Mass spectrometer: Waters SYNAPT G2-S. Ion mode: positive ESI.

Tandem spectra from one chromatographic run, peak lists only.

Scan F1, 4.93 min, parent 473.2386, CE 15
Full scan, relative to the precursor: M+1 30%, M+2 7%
Strong [above 30% of base peak] at m/z 123.0556, 166.0849, 180.1027, 305.1811.
Medium [5-30%] at m/z 108.0831, 121.0881, 124.0776, 143.0820, 147.1178, 169.0634, 173.0396, 297.2192, 385.1141, 395.7747.

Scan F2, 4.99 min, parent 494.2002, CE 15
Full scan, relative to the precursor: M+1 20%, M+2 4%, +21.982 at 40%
Strong [above 30% of base peak] at m/z 123.0446, 318.1701.
Medium [5-30%] at m/z 102.0911, 153.0701, 161.0606, 166.0914, 173.0596, 181.0648, 217.0866, 319.1714.
Weak [below 5%] at m/z 131.0507, 171.0813, 199.0711, 199.0789.

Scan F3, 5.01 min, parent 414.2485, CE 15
Strong [above 30% of base peak] at m/z 214.0624, 237.1100, 238.1106, 249.8371.
Medium [5-30%] at m/z 117.0563, 117.0716, 120.0812, 173.1294, 229.1637, 229.2878, 278.3230, 283.8450, 300.1381, 414.2506.

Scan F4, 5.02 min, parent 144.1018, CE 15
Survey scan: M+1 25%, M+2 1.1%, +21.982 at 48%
Strong [above 30% of base peak] at m/z 118.0653, 144.1018.

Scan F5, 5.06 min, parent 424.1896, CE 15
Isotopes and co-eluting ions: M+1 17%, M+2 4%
Strong [above 30% of base peak] at m/z 180.1023.
Medium [5-30%] at m/z 108.0812, 120.0827, 138.0915, 168.1021, 181.1042, 212.0711, 299.1074.
Weak [below 5%] at m/z 110.0951, 120.0795, 132.0807, 194.1044, 210.0604, 212.0756.

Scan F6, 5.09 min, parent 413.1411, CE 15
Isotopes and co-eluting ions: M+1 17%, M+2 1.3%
Strong [above 30% of base peak] at m/z 130.0811, 143.0195, 150.1044, 151.0381, 236.0521, 240.0040, 259.1086, 275.0978, 281.1253, 304.9801, 306.1791, 331.1354, 353.0970, 357.8466.

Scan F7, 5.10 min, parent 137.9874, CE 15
Strong [above 30% of base peak] at m/z 115.0551, 122.0577.

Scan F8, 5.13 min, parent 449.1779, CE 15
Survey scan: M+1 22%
Strong [above 30% of base peak] at m/z 276.1601, 449.1773.
Medium [5-30%] at m/z 125.1000, 135.0778, 141.0763, 193.0348, 209.0544, 227.1265, 273.1412, 273.1508, 277.1453, 295.1981, 311.0797, 328.8433.

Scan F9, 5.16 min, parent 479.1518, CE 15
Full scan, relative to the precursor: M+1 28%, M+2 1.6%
Strong [above 30% of base peak] at m/z 303.0865, 303.1202.
Medium [5-30%] at m/z 149.0607, 151.0746, 174.0975, 177.0542, 210.2125, 216.1093, 231.0292, 235.1048, 260.0881, 304.1281, 419.2226, 479.1498.

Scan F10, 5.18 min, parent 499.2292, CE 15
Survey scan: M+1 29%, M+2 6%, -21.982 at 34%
Strong [above 30% of base peak] at m/z 499.2292.
Weak [below 5%] at m/z 305.1755, 317.1302, 322.9676, 325.1481, 347.9789, 378.9958, 385.1121, 406.8114, 437.2626, 456.3094, 478.3613, 489.1313, 491.9435.

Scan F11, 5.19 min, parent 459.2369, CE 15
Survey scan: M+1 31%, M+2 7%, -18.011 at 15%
Strong [above 30% of base peak] at m/z 128.0698, 134.1067, 147.9946, 173.1329, 187.1009, 188.1214, 200.1145, 214.0905, 235.1513, 270.1118, 283.1079, 313.2950, 374.9810, 397.1281.

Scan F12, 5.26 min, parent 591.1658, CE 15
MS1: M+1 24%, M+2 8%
Strong [above 30% of base peak] at m/z 415.1368.
Medium [5-30%] at m/z 416.1396, 591.1660.
Weak [below 5%] at m/z 214.2204, 268.0269, 288.3439, 532.2331.

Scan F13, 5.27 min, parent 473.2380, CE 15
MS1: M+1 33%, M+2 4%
Strong [above 30% of base peak] at m/z 123.0555, 169.0616, 180.1019.
Medium [5-30%] at m/z 121.0890, 124.0580, 124.0743, 166.0865, 181.1048, 245.1648, 246.1638, 246.1701, 305.1842, 411.2325, 473.2442.

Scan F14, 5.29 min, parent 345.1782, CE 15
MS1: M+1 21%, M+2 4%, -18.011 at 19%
Strong [above 30% of base peak] at m/z 126.0007, 136.9895, 160.8081, 183.0720, 186.0001, 202.0814, 233.0438, 234.1545, 235.0391, 246.1652, 258.1024, 267.0173, 327.1639, 328.1661.

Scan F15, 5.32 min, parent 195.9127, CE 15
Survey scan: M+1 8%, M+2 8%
Strong [above 30% of base peak] at m/z 101.0047, 113.9671, 115.9613, 116.1571, 117.9334, 127.0565, 127.8948, 136.9913, 137.0825, 156.0832, 163.8849, 165.0649, 166.0011, 176.9669.

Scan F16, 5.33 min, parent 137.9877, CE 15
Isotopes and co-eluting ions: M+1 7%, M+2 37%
Strong [above 30% of base peak] at m/z 114.9355, 115.0541, 123.0653, 128.4362.

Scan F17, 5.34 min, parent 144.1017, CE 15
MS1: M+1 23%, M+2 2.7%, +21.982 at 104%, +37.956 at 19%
Strong [above 30% of base peak] at m/z 115.0551, 131.0481, 144.1009.
Medium [5-30%] at m/z 134.6332.

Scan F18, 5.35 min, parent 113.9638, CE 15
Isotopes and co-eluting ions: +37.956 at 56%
Strong [above 30% of base peak] at m/z 113.9641, 114.0679.

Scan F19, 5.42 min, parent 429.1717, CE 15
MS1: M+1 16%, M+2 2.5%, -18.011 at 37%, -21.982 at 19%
Strong [above 30% of base peak] at m/z 100.1140, 106.0730, 133.9838, 181.0547, 239.1030, 251.8298, 253.1398, 255.1039, 257.1549, 281.1091, 294.9760, 301.0736, 338.2020, 404.9966.

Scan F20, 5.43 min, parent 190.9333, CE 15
Strong [above 30% of base peak] at m/z 107.0515, 131.0876, 135.0432, 145.1034, 148.1070, 152.0667, 162.0966, 165.0712.
Medium [5-30%] at m/z 128.0605, 173.0826, 175.0767.

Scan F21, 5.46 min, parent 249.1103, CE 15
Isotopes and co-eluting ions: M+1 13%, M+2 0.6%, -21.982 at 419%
Strong [above 30% of base peak] at m/z 132.9048, 149.9076, 150.9061, 167.9179, 190.9290.
Medium [5-30%] at m/z 107.0878, 133.9122, 135.9094, 150.9134, 153.9197, 193.1016, 205.0618, 207.0719, 219.0332.

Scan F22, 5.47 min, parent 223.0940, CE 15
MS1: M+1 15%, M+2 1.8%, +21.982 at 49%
Strong [above 30% of base peak] at m/z 115.0547, 122.9145, 139.0343, 167.9187, 179.0842.
Medium [5-30%] at m/z 105.0678, 118.0754, 128.9879, 134.0949, 141.9328, 145.0999, 149.9064, 155.0840, 156.9737.

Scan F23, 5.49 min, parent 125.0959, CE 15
Strong [above 30% of base peak] at m/z 124.4770.

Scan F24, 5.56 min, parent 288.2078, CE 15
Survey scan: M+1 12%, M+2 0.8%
Strong [above 30% of base peak] at m/z 141.9185, 142.0764, 144.1035, 147.0811, 153.0210, 161.1323, 175.0763, 176.0818, 187.9952, 190.0932, 205.1230, 205.9860, 229.1331, 273.0786.

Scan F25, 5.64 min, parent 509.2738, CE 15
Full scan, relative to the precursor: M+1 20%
Strong [above 30% of base peak] at m/z 509.2736.
Medium [5-30%] at m/z 119.8713, 198.1223, 261.1505, 292.9418, 372.8391, 374.2896, 394.2350, 427.9582, 432.4236, 435.7381, 474.4022.
Weak [below 5%] at m/z 310.8480, 319.9344.

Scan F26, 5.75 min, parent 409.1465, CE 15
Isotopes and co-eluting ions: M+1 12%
Strong [above 30% of base peak] at m/z 133.0999, 235.1308.
Medium [5-30%] at m/z 123.1158, 127.9785, 132.0878, 144.0723, 177.1268, 183.0467, 216.1081, 217.0554, 233.1154, 235.1718, 236.1312, 246.0210.

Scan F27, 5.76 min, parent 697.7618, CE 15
Strong [above 30% of base peak] at m/z 156.0816, 180.1028, 213.9664, 221.7669, 251.0219, 394.1659, 396.1773, 405.1468, 554.1786, 610.2797, 626.3082, 678.3303, 693.9111, 697.7591.

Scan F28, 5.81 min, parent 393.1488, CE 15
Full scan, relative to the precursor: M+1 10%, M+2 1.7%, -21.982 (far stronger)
Strong [above 30% of base peak] at m/z 393.1478.
Medium [5-30%] at m/z 133.9970, 137.0627, 157.0585, 162.0655, 175.0804, 189.0235, 204.0980, 219.0973, 231.0638, 234.9191, 265.1239, 290.9936, 299.1309.

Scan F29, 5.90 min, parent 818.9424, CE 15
Strong [above 30% of base peak] at m/z 300.1560, 433.1466, 476.1909, 779.3475.
Medium [5-30%] at m/z 170.0809, 243.0836, 342.0948, 360.1756, 389.0650, 442.7575, 515.8832, 521.6774, 580.8352, 644.2421.

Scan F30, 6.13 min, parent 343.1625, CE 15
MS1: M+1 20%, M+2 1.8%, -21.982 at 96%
Strong [above 30% of base peak] at m/z 105.0700, 343.1597.
Medium [5-30%] at m/z 107.0853, 121.1007, 155.0851, 160.0797, 173.1185, 185.0957, 198.0822, 216.0953, 244.1445, 246.1100, 273.1676, 327.0485.

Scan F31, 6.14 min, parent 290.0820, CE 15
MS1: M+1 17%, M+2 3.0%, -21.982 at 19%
Strong [above 30% of base peak] at m/z 103.0544, 112.0773, 131.0497, 147.0805, 163.0766, 168.1389.
Medium [5-30%] at m/z 107.0512, 127.0992, 136.0518, 137.0570, 140.1093, 169.1437, 207.0968, 207.1027.

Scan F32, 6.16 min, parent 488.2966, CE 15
Strong [above 30% of base peak] at m/z 314.1727.
Medium [5-30%] at m/z 155.0850, 209.1370, 267.0333, 283.2088, 315.1769.
Weak [below 5%] at m/z 131.0860, 161.1329, 169.0604, 213.1247, 295.2024, 295.2086, 313.2173, 448.1449.

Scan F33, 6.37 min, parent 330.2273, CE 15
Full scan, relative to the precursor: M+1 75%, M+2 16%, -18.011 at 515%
Strong [above 30% of base peak] at m/z 117.0706, 119.0869, 121.0655, 131.0871, 143.0848, 145.1002, 155.0855, 159.0800, 175.1114, 183.1194, 185.0963, 201.1284, 270.1985, 271.2085.

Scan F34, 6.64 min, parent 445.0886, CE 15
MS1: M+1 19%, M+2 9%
Strong [above 30% of base peak] at m/z 140.0696, 141.0698, 145.1014, 159.1194, 183.1163, 193.2412, 251.1768, 269.1160, 273.1509, 311.0560, 345.1455, 357.7025, 396.0447, 400.1720.

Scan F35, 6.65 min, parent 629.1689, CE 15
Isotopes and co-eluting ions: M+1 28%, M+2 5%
Strong [above 30% of base peak] at m/z 170.1042, 180.1012, 185.0948, 221.0854, 265.1415, 313.0638, 324.2143, 329.1815, 426.1047, 557.3046, 600.7883.
Medium [5-30%] at m/z 131.0851, 161.1308, 503.2021.

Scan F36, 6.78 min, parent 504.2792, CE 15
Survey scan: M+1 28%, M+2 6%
Strong [above 30% of base peak] at m/z 328.1877, 329.1725.
Medium [5-30%] at m/z 329.1947, 330.1747, 504.2786.
Weak [below 5%] at m/z 329.2089, 330.1814, 330.2039, 330.2095, 331.1800.

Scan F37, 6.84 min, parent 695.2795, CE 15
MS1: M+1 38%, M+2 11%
Strong [above 30% of base peak] at m/z 570.1941, 570.2033.
Medium [5-30%] at m/z 204.9613, 345.7887, 348.1621, 365.1842, 377.1474, 391.1101, 394.1586, 394.1680, 395.1581, 437.1763, 597.2762, 695.2781.

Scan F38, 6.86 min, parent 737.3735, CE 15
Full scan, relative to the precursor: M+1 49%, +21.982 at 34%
Strong [above 30% of base peak] at m/z 180.0979, 180.1029.
Medium [5-30%] at m/z 125.0774, 207.9440, 309.0982, 324.1579, 406.1385, 407.1116, 419.2397, 436.1899, 436.2105, 471.1460, 589.2598, 612.2787.

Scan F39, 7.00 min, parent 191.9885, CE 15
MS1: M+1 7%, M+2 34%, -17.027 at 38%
Strong [above 30% of base peak] at m/z 105.0700, 108.0502, 119.0476, 129.0659, 135.0431, 149.0498, 164.0724, 165.0644, 179.0813, 180.0920.
Medium [5-30%] at m/z 138.0669, 167.0741, 177.0689, 178.0789.

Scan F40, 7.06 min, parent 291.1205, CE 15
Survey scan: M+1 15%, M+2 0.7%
Strong [above 30% of base peak] at m/z 117.0703, 128.9866, 129.0703, 131.0871, 133.1034, 143.0808, 145.1035, 146.1066, 160.1188, 161.0974, 173.1326, 234.1503, 255.2130, 276.1006.

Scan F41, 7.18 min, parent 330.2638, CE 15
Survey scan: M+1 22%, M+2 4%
Strong [above 30% of base peak] at m/z 130.0804, 137.0714, 151.1506, 161.0994, 169.1588, 171.1152, 179.0812, 211.1074, 211.1771, 214.1128, 244.1353, 260.1139, 269.1143, 330.2607.

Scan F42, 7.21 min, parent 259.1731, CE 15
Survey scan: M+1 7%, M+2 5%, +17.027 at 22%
Strong [above 30% of base peak] at m/z 118.9185, 133.1002, 141.0957, 147.0828, 173.1359, 174.1230, 181.0579, 184.1293, 190.0764, 197.1425, 201.1606, 213.1316, 215.1304, 220.1806.

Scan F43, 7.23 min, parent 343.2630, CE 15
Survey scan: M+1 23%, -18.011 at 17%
Strong [above 30% of base peak] at m/z 107.0872, 119.0875, 133.1003, 135.1187, 159.1155, 161.1312, 173.1325, 179.1531, 187.1454, 189.1302, 273.9491, 287.2022, 327.0923, 343.2674.

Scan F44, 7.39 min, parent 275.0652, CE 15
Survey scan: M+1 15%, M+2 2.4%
Strong [above 30% of base peak] at m/z 112.9912, 119.0849, 128.0600, 132.9019, 132.9173, 135.0812, 147.1054, 149.9080, 171.1156, 201.0462, 202.1580, 205.1028, 233.0930, 261.3198.

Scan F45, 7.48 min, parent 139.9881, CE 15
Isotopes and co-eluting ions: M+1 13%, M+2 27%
Strong [above 30% of base peak] at m/z 115.0542, 128.0624.

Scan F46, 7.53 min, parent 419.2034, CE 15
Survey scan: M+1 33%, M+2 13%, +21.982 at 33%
Strong [above 30% of base peak] at m/z 109.1000, 127.0573, 130.0661, 137.0415, 181.1075, 261.9341, 275.8025, 277.1922, 280.8340, 285.2292, 296.0959, 337.0203, 375.8156, 419.2022.

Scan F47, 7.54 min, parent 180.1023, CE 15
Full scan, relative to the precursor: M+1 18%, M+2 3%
Strong [above 30% of base peak] at m/z 100.9578, 105.0587.
Medium [5-30%] at m/z 109.0142, 141.9879, 147.0449, 147.0686, 155.0677.

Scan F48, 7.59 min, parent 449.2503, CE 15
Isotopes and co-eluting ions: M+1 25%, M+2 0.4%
Strong [above 30% of base peak] at m/z 431.2400, 449.2505.
Medium [5-30%] at m/z 432.2440.
Weak [below 5%] at m/z 117.0694, 121.1022, 135.0837, 145.0634, 229.1510, 276.1066, 393.0874, 414.3037, 433.2406.

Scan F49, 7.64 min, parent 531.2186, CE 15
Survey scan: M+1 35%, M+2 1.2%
Strong [above 30% of base peak] at m/z 355.1853, 531.2151.
Medium [5-30%] at m/z 226.2814, 252.1496, 272.1035, 282.8786, 309.1781, 309.1851, 310.1819, 355.1923, 356.6509, 365.8344, 416.8814, 492.2668.

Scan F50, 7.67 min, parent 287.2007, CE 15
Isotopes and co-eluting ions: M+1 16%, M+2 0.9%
Strong [above 30% of base peak] at m/z 107.0378, 109.0671, 142.0792, 143.0859, 145.0876, 153.0737, 164.0373, 175.1077, 182.0806, 182.1929, 202.9534, 211.9873, 212.0512, 255.8929.

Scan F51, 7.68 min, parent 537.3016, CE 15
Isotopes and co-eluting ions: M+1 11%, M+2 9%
Strong [above 30% of base peak] at m/z 537.2946, 537.3041.
Medium [5-30%] at m/z 142.9990, 184.8904, 215.1439, 435.1960, 479.2893, 519.2924, 520.2997.
Weak [below 5%] at m/z 141.0856, 303.1207, 403.1287, 410.2259, 498.1530.

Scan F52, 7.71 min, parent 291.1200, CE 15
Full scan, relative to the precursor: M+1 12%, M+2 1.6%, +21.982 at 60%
Strong [above 30% of base peak] at m/z 135.0836, 167.9326, 187.0679, 224.0116, 276.1005.
Medium [5-30%] at m/z 109.1022, 125.1288, 195.0669, 208.1105, 220.1205, 232.1388, 247.1371, 253.1695, 291.1227.

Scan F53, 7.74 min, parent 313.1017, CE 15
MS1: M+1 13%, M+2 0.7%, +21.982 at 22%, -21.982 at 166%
Strong [above 30% of base peak] at m/z 124.1140, 147.0792, 157.0930, 171.1185, 218.1282, 268.1685, 286.7872, 289.1869.
Medium [5-30%] at m/z 119.0831, 155.0840, 185.0972, 190.1221, 209.9357, 211.1196.

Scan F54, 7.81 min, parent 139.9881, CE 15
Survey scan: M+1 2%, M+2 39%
Strong [above 30% of base peak] at m/z 128.0645.

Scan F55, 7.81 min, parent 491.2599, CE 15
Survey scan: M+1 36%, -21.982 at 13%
Strong [above 30% of base peak] at m/z 491.2588.
Medium [5-30%] at m/z 155.0894, 196.1108, 272.0874, 287.1797, 298.8666, 310.9200, 317.1009, 332.1207, 333.1638, 352.1217, 433.2669, 475.2622, 476.2567.

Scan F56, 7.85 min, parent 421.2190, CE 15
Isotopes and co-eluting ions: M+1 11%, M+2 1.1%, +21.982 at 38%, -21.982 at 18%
Strong [above 30% of base peak] at m/z 107.0847, 121.1037, 131.0602, 185.2118, 196.7949, 209.0481, 220.9412, 237.7918, 242.8316, 246.1857, 273.1038, 379.0737, 379.2155, 394.9750.

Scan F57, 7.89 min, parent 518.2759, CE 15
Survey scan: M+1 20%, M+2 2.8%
Strong [above 30% of base peak] at m/z 518.2756.
Medium [5-30%] at m/z 178.7791, 196.1991, 217.1503, 308.7401, 314.8451, 366.2892, 395.1638, 414.6581, 419.1404, 455.7253, 458.7980, 459.4350, 475.8654.

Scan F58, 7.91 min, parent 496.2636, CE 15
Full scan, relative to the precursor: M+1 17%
Strong [above 30% of base peak] at m/z 104.1061, 159.1163, 174.2216, 190.8926, 270.1233, 281.1407, 300.1830, 324.7751, 334.1465, 377.1113, 389.7630, 410.4301, 492.4020, 492.7652.

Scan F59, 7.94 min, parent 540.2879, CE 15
Strong [above 30% of base peak] at m/z 540.2888.
Weak [below 5%] at m/z 347.0848, 354.2404, 375.1407, 395.7531, 408.4062, 418.4659, 419.3231, 427.2720, 455.7680, 463.2497, 463.5241, 506.4266, 530.7769.

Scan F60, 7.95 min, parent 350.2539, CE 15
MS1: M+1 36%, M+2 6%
Strong [above 30% of base peak] at m/z 129.0536, 171.1228, 185.1152, 206.8263, 209.8769, 222.1024, 242.1497, 259.1693, 268.7523, 291.9729.

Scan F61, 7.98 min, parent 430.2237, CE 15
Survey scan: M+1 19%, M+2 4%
Strong [above 30% of base peak] at m/z 158.9743, 254.2520, 267.9384, 280.8195, 301.1405, 324.1341, 338.2248, 343.9620, 362.9668, 392.1570, 393.8163, 399.9744, 410.1288, 419.4905.

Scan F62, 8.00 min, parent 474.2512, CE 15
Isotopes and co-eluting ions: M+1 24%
Strong [above 30% of base peak] at m/z 111.0445, 161.1315, 187.1218, 305.7590, 321.8288, 329.1657, 359.3433, 362.1559, 363.7330, 392.1311, 403.3677, 404.1089, 440.7239.
Medium [5-30%] at m/z 296.0440.

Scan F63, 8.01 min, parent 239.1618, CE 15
Strong [above 30% of base peak] at m/z 140.0533, 140.9198, 155.0667, 159.1052, 180.9669, 190.2304, 199.1002.

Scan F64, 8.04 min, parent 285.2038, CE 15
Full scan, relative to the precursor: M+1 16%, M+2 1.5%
Strong [above 30% of base peak] at m/z 166.8839, 279.7791, 285.2079.
Medium [5-30%] at m/z 115.0567, 117.9582, 127.0554, 136.0227, 156.0815, 156.8908, 174.1034, 175.1100, 221.1372, 222.7949, 239.8709.

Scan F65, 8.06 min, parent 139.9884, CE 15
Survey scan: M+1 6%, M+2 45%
Strong [above 30% of base peak] at m/z 100.0757, 100.9571, 120.8603.

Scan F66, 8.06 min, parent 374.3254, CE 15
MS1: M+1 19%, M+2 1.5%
Strong [above 30% of base peak] at m/z 119.0865, 120.0898, 141.0713, 210.0162, 255.2315, 256.2327, 301.6784, 364.7510.
Medium [5-30%] at m/z 178.9643.

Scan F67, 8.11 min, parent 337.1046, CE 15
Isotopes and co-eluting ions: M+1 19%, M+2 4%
Strong [above 30% of base peak] at m/z 337.1037.
Medium [5-30%] at m/z 100.9186, 142.9870, 166.9132, 199.8834, 211.1165, 222.8676, 242.1411, 245.1059, 251.9389, 286.0450, 321.2429, 328.6957, 329.8608.

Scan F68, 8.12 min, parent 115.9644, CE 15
Strong [above 30% of base peak] at m/z 101.3949.

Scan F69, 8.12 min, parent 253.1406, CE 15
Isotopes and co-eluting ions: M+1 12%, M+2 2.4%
Strong [above 30% of base peak] at m/z 115.0518, 124.0214, 133.1007, 143.0846, 146.0976, 153.9347, 157.0793, 164.0980, 166.0726, 167.0691, 167.0873, 168.8943, 174.8654.

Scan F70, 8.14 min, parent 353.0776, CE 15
Strong [above 30% of base peak] at m/z 100.9553, 105.0676, 119.0861, 133.0649, 133.1002, 134.8868, 191.1434, 193.1577, 197.1386, 221.8555, 263.0891, 273.8816, 284.1753, 315.0964.

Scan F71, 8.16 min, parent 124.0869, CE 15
Strong [above 30% of base peak] at m/z 100.0468, 102.6190, 104.9874, 105.2088, 108.2684, 109.3269.

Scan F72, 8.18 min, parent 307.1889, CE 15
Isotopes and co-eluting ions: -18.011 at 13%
Strong [above 30% of base peak] at m/z 119.0930, 155.1221, 185.8830, 198.8336, 210.1142, 250.9078, 251.1086, 277.1504, 280.1991.

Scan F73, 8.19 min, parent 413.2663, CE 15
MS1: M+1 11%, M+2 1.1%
Strong [above 30% of base peak] at m/z 162.9863, 184.0372, 198.0358, 248.1149, 369.3818, 371.1627, 374.2154, 385.8892, 396.2226, 413.2686.
Medium [5-30%] at m/z 133.0772, 184.8862, 251.8286, 268.0608.

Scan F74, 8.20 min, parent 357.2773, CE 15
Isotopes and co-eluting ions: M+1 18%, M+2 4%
Strong [above 30% of base peak] at m/z 129.0834, 139.8934, 165.8689, 218.8200, 224.0163, 232.1744, 241.2148, 278.1199, 285.1168, 295.0854, 310.2904, 352.3649.

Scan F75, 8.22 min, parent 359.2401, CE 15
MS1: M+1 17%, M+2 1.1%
Strong [above 30% of base peak] at m/z 359.2394.
Weak [below 5%] at m/z 109.0703, 117.8944, 219.8883, 236.2212, 276.2125, 319.7736, 332.2399.

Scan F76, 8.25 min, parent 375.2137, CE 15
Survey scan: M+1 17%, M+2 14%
Strong [above 30% of base peak] at m/z 118.0848, 143.8713, 184.8893, 209.1786, 212.1124, 214.1217, 255.2335, 292.8593, 312.3231.
Medium [5-30%] at m/z 258.8664, 267.8518.

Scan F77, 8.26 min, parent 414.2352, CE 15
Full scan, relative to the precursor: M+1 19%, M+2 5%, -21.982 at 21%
Strong [above 30% of base peak] at m/z 143.0911, 177.0295, 177.9559, 251.9502, 252.9440, 269.2425, 275.8581, 284.9802, 304.7896, 312.3255, 359.1255, 370.1781, 382.3104, 402.0844.

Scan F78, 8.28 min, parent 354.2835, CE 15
Strong [above 30% of base peak] at m/z 114.0898, 135.1167, 163.0299, 170.9627, 170.9942, 183.1187, 185.1361, 224.1388, 230.1428, 232.8519, 251.1022, 296.1636, 297.2907.
Medium [5-30%] at m/z 182.8690.

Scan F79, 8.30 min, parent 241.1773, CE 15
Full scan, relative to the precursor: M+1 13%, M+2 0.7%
Strong [above 30% of base peak] at m/z 104.9311, 106.0371, 134.9465, 139.9291, 145.0744, 156.1363, 174.0800, 197.1544, 198.1170, 220.0481, 231.8723, 232.2686, 233.7887, 238.0498.

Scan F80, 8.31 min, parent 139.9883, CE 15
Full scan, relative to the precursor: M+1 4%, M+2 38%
Strong [above 30% of base peak] at m/z 100.9550.

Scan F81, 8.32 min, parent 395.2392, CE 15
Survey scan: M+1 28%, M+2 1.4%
Strong [above 30% of base peak] at m/z 118.9174, 167.8734, 192.9756, 244.0862, 259.0195, 269.2396, 301.1416, 338.2275, 349.9303, 369.4406, 389.2042.

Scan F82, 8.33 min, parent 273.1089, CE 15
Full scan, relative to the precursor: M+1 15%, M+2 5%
Strong [above 30% of base peak] at m/z 180.0206.
Medium [5-30%] at m/z 119.0847, 134.1075, 135.0329, 158.1001, 163.1024, 176.1451, 187.1515, 217.0885, 231.1576, 271.0641.

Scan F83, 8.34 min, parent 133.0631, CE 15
Strong [above 30% of base peak] at m/z 100.9554, 117.9598, 119.0394, 126.9617.

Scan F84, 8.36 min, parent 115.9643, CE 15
Strong [above 30% of base peak] at m/z 100.8696, 101.1105, 109.9828, 111.0287, 111.8918.

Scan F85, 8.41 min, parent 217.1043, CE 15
Strong [above 30% of base peak] at m/z 100.9556, 122.0046, 128.0624, 143.0734, 148.0816, 158.0928, 161.1187, 172.0733, 204.0814.

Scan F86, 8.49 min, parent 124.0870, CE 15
Strong [above 30% of base peak] at m/z 105.0173, 109.1308, 121.8496, 124.0866.

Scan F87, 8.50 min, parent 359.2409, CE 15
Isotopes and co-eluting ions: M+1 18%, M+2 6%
Strong [above 30% of base peak] at m/z 359.2383.
Medium [5-30%] at m/z 119.0891, 120.0798, 131.0858, 160.8120, 189.9938, 190.1379, 219.1751, 240.7315, 241.1699, 251.1450, 264.2959, 280.7413, 282.8371.

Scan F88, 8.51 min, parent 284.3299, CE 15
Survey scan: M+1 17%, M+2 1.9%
Strong [above 30% of base peak] at m/z 112.9897, 119.0876, 135.1014, 145.0759, 174.8620, 176.8568, 185.1092, 187.8728, 215.8927, 223.1110, 229.1042, 231.0807, 242.1284, 270.1269.

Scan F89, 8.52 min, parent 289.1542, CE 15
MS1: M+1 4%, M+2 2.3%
Strong [above 30% of base peak] at m/z 107.0819, 117.0682, 129.0680, 148.1122, 150.0631, 155.0105, 161.9886, 173.1307, 207.1879, 250.1330, 255.0668, 264.0201, 273.8161, 275.1228.

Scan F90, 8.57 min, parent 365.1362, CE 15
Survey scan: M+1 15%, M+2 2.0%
Strong [above 30% of base peak] at m/z 138.1133, 142.0449, 179.8221, 201.2106, 208.9723, 237.9288, 264.1114, 277.2076, 289.9003, 294.0241, 307.9015, 333.9713, 335.1975, 365.1395.

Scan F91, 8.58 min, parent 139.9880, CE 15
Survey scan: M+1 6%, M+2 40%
Strong [above 30% of base peak] at m/z 100.9537.
